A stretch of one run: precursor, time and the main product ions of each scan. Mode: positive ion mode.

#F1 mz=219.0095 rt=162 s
strong (>30%): 143.983 159.007
medium (5-30%): 97.009 125.969 140.997 157.105 158.956 161.011 191.143 200.999 219.013
weak (<5%): 78.995 99.004 117.023 128.068 129.071 143.929 145.977 174.067 174.982 177.022

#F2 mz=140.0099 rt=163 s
strong (>30%): 78.997 88.989 97.006 99.002 124.967
medium (5-30%): 76.965 80.992 96.012 107.981 110.942 115.015 117.011 119.018 120.981 125.971 127.988

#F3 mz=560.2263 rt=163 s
strong (>30%): 334.107 560.231
medium (5-30%): 318.074 332.093 333.099 335.110 502.186 503.187
weak (<5%): 79.020 95.089 99.043 113.062 121.102 123.079 139.112 141.091 156.943 231.080 234.990 242.303 247.125 247.930 280.135 281.000 291.092 303.099 305.097 318.184 334.161 404.237 428.409 431.076 499.241 530.523 542.218 558.502

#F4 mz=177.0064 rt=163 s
strong (>30%): 95.009 96.005 104.014
medium (5-30%): 86.002 86.993 97.004 105.012 106.998 116.006 117.004 117.999 125.012 126.009 138.004 146.009 147.006
weak (<5%): 76.998 79.021 87.994 99.991 142.975

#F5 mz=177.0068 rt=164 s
strong (>30%): 95.010 104.014
medium (5-30%): 76.998 77.992 86.003 86.993 87.999 91.055 96.007 97.003 105.011 108.996 116.006 117.003 118.000 125.012 126.010 147.005

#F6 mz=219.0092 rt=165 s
strong (>30%): 143.982 159.007
medium (5-30%): 92.029 97.007 110.985 122.985 140.996 143.087 158.952 191.034 201.003
weak (<5%): 77.042 81.015 91.051 116.907 124.989 125.975 129.069 134.957 135.078 145.061 150.956 159.999 175.075 190.093

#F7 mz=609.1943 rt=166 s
strong (>30%): 221.082 263.092 305.103
medium (5-30%): 111.044 195.067 222.085 306.107
weak (<5%): 181.049 233.080 261.113 264.096

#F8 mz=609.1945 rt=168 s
strong (>30%): 221.081 263.095 305.101
medium (5-30%): 115.060 133.041 136.980 151.109 151.959 161.047 171.055 172.996 181.053 193.096 198.046 216.071 216.987 222.132 223.009 233.026 244.066 288.172 300.046 319.030 322.079 327.077 389.054 392.063 395.040 431.165 432.665 433.120 478.056 513.003 556.249 565.286 570.782

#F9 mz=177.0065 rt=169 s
strong (>30%): 86.003 95.009 96.006 104.014
medium (5-30%): 77.000 77.989 86.995 97.003 105.010 106.011 108.995 116.006 117.004 118.000 125.011 126.009 146.009 147.006
weak (<5%): 87.998 88.995 99.990

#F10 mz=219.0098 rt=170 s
strong (>30%): 143.982 159.007
medium (5-30%): 115.055 125.976 140.998 145.986 151.010 179.014 201.002 219.011
weak (<5%): 96.966 97.994 98.900 116.004 147.052 158.954 160.010 182.026 194.985

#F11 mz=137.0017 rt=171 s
strong (>30%): 86.004 86.993 95.009 95.998 104.014
medium (5-30%): 77.988 87.997 97.005 102.948 116.010 125.012
weak (<5%): 80.010 87.099 90.875 105.939 107.989 108.010 118.947

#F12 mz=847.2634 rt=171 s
strong (>30%): 177.055 407.138
medium (5-30%): 111.044 153.053 178.058
weak (<5%): 161.060 408.133 409.153

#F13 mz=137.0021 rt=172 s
strong (>30%): 86.993 95.009 95.999 104.014
medium (5-30%): 76.996 77.987 78.991 86.002 96.999 116.005 125.010
weak (<5%): 79.019 85.986 87.928 87.990 105.003 108.010 116.123

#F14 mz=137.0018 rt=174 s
strong (>30%): 86.993 95.009 95.999 104.015
medium (5-30%): 76.998 77.987 86.003 87.999 97.000 116.006
weak (<5%): 100.988 108.012 125.010

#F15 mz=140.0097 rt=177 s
strong (>30%): 78.996 97.009 98.004 99.005 122.986 124.968
medium (5-30%): 87.991 88.990 106.956 107.963 108.936 109.964 110.014 117.009 118.995 119.018 125.975 126.978 131.997

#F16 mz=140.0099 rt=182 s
strong (>30%): 99.004 110.008 124.966
medium (5-30%): 77.017 79.012 80.992 91.952 96.992 97.006 98.982 101.996 106.953 108.984 115.009 124.945 125.968 125.994 127.952

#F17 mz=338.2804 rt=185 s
strong (>30%): 226.156 338.281
medium (5-30%): 116.070 125.106 142.088 154.133 166.134 190.085
weak (<5%): 80.051 97.074 101.950 106.076 111.092 116.967 119.961 123.092 130.084 139.973 152.125 153.126 155.982 157.099 162.987 181.960 182.172 197.123 197.976 198.127 199.972 208.135 215.985 217.980 254.214 277.990 321.076 322.088

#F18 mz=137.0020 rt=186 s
strong (>30%): 77.987 86.003 86.993 95.008 95.998 104.014
medium (5-30%): 77.000 97.004 102.952 109.007 116.008 118.949 125.009
weak (<5%): 85.881 87.992 99.000 103.991 117.008 118.004 126.006

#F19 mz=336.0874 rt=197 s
strong (>30%): 101.950 119.961 179.964 197.975 215.986 278.080 306.077 336.088
medium (5-30%): 137.970 154.964 155.982 173.993 192.081 199.971 220.075 233.056 248.071 249.070 250.091 257.975 259.067 263.064 266.034 275.990 276.064 279.081 307.081
weak (<5%): 144.029 170.959 182.949 197.929 207.074 221.078 230.062 278.036 289.072

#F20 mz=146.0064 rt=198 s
strong (>30%): 86.992 95.010 104.014
medium (5-30%): 72.937 76.997 77.988 79.970 86.006 88.968 90.948 96.000 100.942 105.041 107.988 108.957 115.942 116.010 117.910 120.964 125.009 134.916
weak (<5%): 70.956 87.905 89.965 89.996 95.113 101.944 108.008 108.992 134.978 135.922 140.078

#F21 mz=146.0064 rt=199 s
strong (>30%): 86.002 86.992 95.009 95.999
medium (5-30%): 72.936 74.939 76.998 87.928 90.910 90.943 99.005 104.014 105.938 115.956 116.009 117.911 118.001 120.899 120.962 134.916 136.917
weak (<5%): 87.099 89.894 96.124 99.910 100.941 106.979 116.049 141.919

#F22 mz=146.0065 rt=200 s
strong (>30%): 77.987 86.992 95.009 96.000 104.014
medium (5-30%): 77.000 78.013 86.006 86.977 88.001 88.904 88.918 90.947 116.005 116.908 118.914 136.916 138.934 138.975
weak (<5%): 70.957 72.926 87.905 88.968 95.907 96.066 106.923 108.957 115.977 118.974 125.961 126.980 136.936

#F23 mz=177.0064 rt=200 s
strong (>30%): 86.003 95.010 96.007 104.013
medium (5-30%): 76.997 86.997 87.997 91.054 105.013 108.995 116.006 117.005 118.002 125.012 126.009 146.008 147.006
weak (<5%): 77.979 78.993 97.006 109.992

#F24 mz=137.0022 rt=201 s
strong (>30%): 77.986 86.003 86.993 95.009 95.999 104.014
medium (5-30%): 74.011 87.927 87.999 95.047 102.953 116.006 119.924 125.014
weak (<5%): 82.978 86.121 89.016 97.002 98.004 99.048

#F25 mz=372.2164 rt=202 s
strong (>30%): 140.033 188.055 286.143 304.156 344.217
medium (5-30%): 79.022 81.071 91.055 119.088 121.066 126.054 140.006 140.071 143.085 145.102 152.988 157.069 165.069 169.101 170.045 170.083 173.132 177.139 183.118 187.150 203.111 217.123 229.130 229.156 233.107 244.092 246.150 274.144 305.160 354.211 372.218

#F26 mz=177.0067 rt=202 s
strong (>30%): 86.003 95.010 104.013
medium (5-30%): 76.998 86.994 96.005 97.002 105.013 108.995 116.005 117.005 118.000 126.009 138.004 147.007
weak (<5%): 77.987 87.992 91.055 107.002 107.995 125.010

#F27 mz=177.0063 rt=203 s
strong (>30%): 95.009 96.007 104.014
medium (5-30%): 86.004 86.996 87.995 97.003 105.014 116.007 117.004 118.001 125.012 126.009 146.012 147.004
weak (<5%): 77.986 91.057 97.998 107.000

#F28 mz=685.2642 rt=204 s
strong (>30%): 79.020 453.193 485.219 486.224
medium (5-30%): 149.097 213.090 343.170 347.165 361.180 375.158 389.177 391.155 393.170 407.186 417.168 425.192 435.183 449.194 454.198 467.208 606.248
weak (<5%): 177.092 201.098 223.114 237.162 259.095 277.112 307.169 315.132 335.155 379.192 392.157 408.191 436.185 468.210 607.256

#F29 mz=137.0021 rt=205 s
strong (>30%): 77.986 86.002 86.992 95.009 96.000 104.015
medium (5-30%): 76.997 87.925 95.116 107.989 116.005
weak (<5%): 78.013 79.012 91.963 96.097 103.994 106.006 125.015

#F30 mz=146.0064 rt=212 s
strong (>30%): 86.003 95.010 95.998 104.016
medium (5-30%): 72.937 73.935 77.988 86.997 90.949 91.054 96.860 97.994 100.940 106.927 108.954 118.906 118.948 118.992 134.923
weak (<5%): 88.964 136.919

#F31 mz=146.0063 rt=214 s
strong (>30%): 95.008 96.000
medium (5-30%): 77.987 86.001 87.997 97.004 103.936 104.014 116.006 118.973 124.986
weak (<5%): 71.923 72.933 86.109 86.977 95.033 108.957 109.041 113.007 125.960 134.916

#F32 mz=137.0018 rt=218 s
strong (>30%): 86.993 95.010 95.999 104.015
medium (5-30%): 77.988 86.004 87.997 97.003 108.009 116.005
weak (<5%): 86.034 95.124 120.964 125.012

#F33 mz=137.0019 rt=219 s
strong (>30%): 77.984 86.991 95.009 95.999 104.015
medium (5-30%): 86.002 86.047 87.930 87.994 97.001 116.009 125.011
weak (<5%): 88.884 91.865 95.081 109.000 109.985 116.992 118.946 124.990

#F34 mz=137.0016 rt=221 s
strong (>30%): 86.992 95.008 95.998 104.014
medium (5-30%): 74.969 77.988 86.004 88.000 97.000 99.007 107.988 116.006 119.914
weak (<5%): 74.010 100.993 105.014 105.939 108.054 116.980 117.906

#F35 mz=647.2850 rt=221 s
strong (>30%): 341.155 359.165 373.181 401.177 433.204 451.210 469.221 551.265 569.270
medium (5-30%): 79.022 83.050 95.049 161.098 167.085 195.108 199.118 221.119 264.117 277.122 314.165 329.173 330.162 331.168 345.184 349.183 359.117 361.166 383.165 391.188 415.196 419.191 420.202 434.211 452.221 470.238 552.277

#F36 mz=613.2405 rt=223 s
strong (>30%): 491.208 613.243
medium (5-30%): 492.209
weak (<5%): 95.049 221.116 330.165 456.170 493.209

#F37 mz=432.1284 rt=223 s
strong (>30%): 197.011 215.023 257.015 275.026
medium (5-30%): 79.021 81.035 107.087 119.087 133.102 135.982 145.101 149.096 152.991 157.102 159.115 160.990 179.001 211.085 232.095 239.006 239.174 250.103 253.159 263.091 276.028 281.134 299.143 302.100 303.101 317.021 335.033 349.185 359.170 373.182 391.196 405.210

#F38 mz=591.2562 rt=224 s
strong (>30%): 95.051 105.034 149.094 183.077 197.099 289.153 313.158 314.162 315.175 331.172 340.156 341.156 345.190 359.164 373.175 391.190 415.191 419.185 433.207 451.216
medium (5-30%): 121.100 195.083 233.132 235.104 235.150 236.119 243.112 277.117 327.141 335.157 374.182 401.179 405.210 420.190 423.219 531.338

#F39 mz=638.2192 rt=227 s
strong (>30%): 181.049 221.081 603.187 621.198
medium (5-30%): 222.089 233.082 263.092 299.090 305.108 359.110 383.114 449.120 603.124 604.193 605.197 622.205
weak (<5%): 136.975 139.072 163.037 182.053 195.068 206.051 222.061 235.094 261.071 287.092 295.060 317.115 384.119 409.114 585.183

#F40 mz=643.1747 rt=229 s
strong (>30%): 327.084 643.183
medium (5-30%): 328.086 339.086
weak (<5%): 186.950 197.105 231.105 326.998 361.071 412.218 418.212

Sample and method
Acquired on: Maxis II HD Bruker q-TOF
Sample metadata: run type: standard
Title: NIH NPAC ACONN Natural Products 2179 Standards analyzed by untargeted LC-MS/MS in positive ion mode part 2
MassIVE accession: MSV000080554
